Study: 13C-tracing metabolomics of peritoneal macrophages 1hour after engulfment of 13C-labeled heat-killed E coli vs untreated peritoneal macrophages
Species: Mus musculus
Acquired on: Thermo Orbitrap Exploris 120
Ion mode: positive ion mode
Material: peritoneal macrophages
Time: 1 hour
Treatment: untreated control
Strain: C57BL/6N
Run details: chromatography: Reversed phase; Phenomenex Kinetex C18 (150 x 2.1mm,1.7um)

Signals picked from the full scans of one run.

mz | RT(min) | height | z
971.652 | 1.79 | 3.4e5 | -
902.392 | 1.79 | 3.4e5 | -
971.807 | 1.79 | 3.2e5 | -
902.677 | 1.79 | 2.6e5 | -
842.231 | 1.79 | 1.8e5 | 3
971.729 | 1.79 | 1.6e5 | -
789.781 | 1.79 | 1.4e5 | -
99.013 | 1.79 | 9.5e5 | -
363.238 | 1.79 | 4.0e5 | -
115.964 | 1.79 | 3.9e5 | -
691.912 | 1.79 | 2.3e5 | -
169.086 | 1.79 | 2.1e5 | -
282.910 | 1.79 | 1.8e5 | -
255.156 | 1.79 | 1.8e5 | -
239.175 | 1.79 | 1.4e5 | -
267.120 | 1.79 | 1.1e5 | -
153.091 | 1.79 | 1.0e5 | -
150.128 | 1.79 | 7.6e4 | -
160.971 | 1.79 | 7.5e4 | -
902.535 | 1.79 | 3.5e5 | -
209.082 | 1.79 | 2.0e5 | -
183.102 | 1.79 | 1.7e5 | -
129.979 | 1.79 | 1.2e5 | -
98.016 | 1.79 | 1.2e5 | -
105.520 | 1.79 | 1.2e5 | -
256.264 | 1.79 | 1.0e5 | -
227.128 | 1.79 | 9.4e4 | -
184.986 | 1.80 | 5.8e5 | -
169.122 | 1.80 | 2.6e5 | -
119.029 | 1.80 | 1.8e5 | -
229.595 | 1.80 | 1.7e5 | -
123.117 | 1.80 | 1.6e5 | -
295.115 | 1.80 | 1.5e5 | -
417.157 | 1.80 | 1.3e5 | -
396.903 | 1.80 | 1.2e5 | -
280.148 | 1.80 | 1.1e5 | -
290.160 | 1.80 | 1.0e5 | -
143.997 | 1.80 | 9.3e4 | -
201.991 | 1.80 | 8.4e4 | -
154.967 | 1.80 | 7.1e4 | -
88.509 | 1.80 | 1.3e6 | -
213.142 | 1.80 | 1.2e6 | 1
68.993 | 1.80 | 7.9e5 | -
270.042 | 1.80 | 2.7e5 | -
107.518 | 1.80 | 1.6e5 | -
235.094 | 1.80 | 1.4e5 | -
215.164 | 1.80 | 1.3e5 | -
117.530 | 1.80 | 1.1e5 | -
245.138 | 1.80 | 9.2e4 | -
327.216 | 1.80 | 8.4e4 | -
237.149 | 1.80 | 7.6e4 | -
218.211 | 1.81 | 1.3e6 | 1
345.227 | 1.81 | 1.6e5 | -
99.514 | 1.81 | 1.4e5 | -
291.195 | 1.81 | 9.3e4 | -
169.977 | 1.81 | 9.2e4 | -
99.011 | 1.81 | 4.0e5 | -
117.960 | 1.81 | 1.6e5 | -
116.524 | 1.81 | 1.3e5 | -
158.972 | 1.81 | 9.4e4 | -
256.063 | 1.81 | 7.9e4 | -
70.013 | 1.81 | 7.8e4 | -
265.105 | 1.81 | 6.8e4 | -
161.970 | 1.81 | 6.1e4 | -
112.528 | 1.82 | 1.9e5 | -
241.180 | 1.82 | 1.8e5 | -
172.133 | 1.82 | 1.1e5 | -
160.972 | 1.82 | 9.4e4 | -
194.116 | 1.82 | 8.3e4 | -
257.168 | 1.82 | 8.3e4 | -
341.157 | 1.82 | 7.9e4 | -
118.029 | 1.82 | 7.6e4 | -
68.994 | 1.82 | 8.7e5 | -
172.956 | 1.82 | 7.2e5 | -
353.117 | 1.82 | 5.0e5 | 1
110.018 | 1.82 | 4.2e5 | -
156.991 | 1.82 | 4.0e5 | -
174.953 | 1.82 | 2.8e5 | -
114.967 | 1.82 | 2.3e5 | -
342.264 | 1.82 | 2.0e5 | -
112.520 | 1.82 | 2.0e5 | -
185.154 | 1.82 | 1.7e5 | -
178.991 | 1.82 | 1.1e5 | -
199.133 | 1.82 | 8.9e4 | -
99.516 | 1.82 | 7.9e4 | -
199.029 | 1.82 | 6.5e4 | -
102.034 | 1.83 | 1.7e6 | -
309.127 | 1.83 | 4.2e5 | -
419.264 | 1.83 | 1.3e5 | -
271.917 | 1.83 | 1.2e5 | -
89.011 | 1.83 | 9.9e4 | -
237.110 | 1.83 | 8.8e4 | -
237.095 | 1.83 | 8.5e4 | -
113.060 | 1.83 | 7.6e4 | -
154.993 | 1.83 | 2.1e5 | -
131.035 | 1.83 | 1.2e5 | -
268.027 | 1.83 | 8.6e4 | -
311.147 | 1.83 | 8.1e4 | -
90.009 | 1.84 | 1.4e6 | -
90.507 | 1.84 | 5.1e5 | -
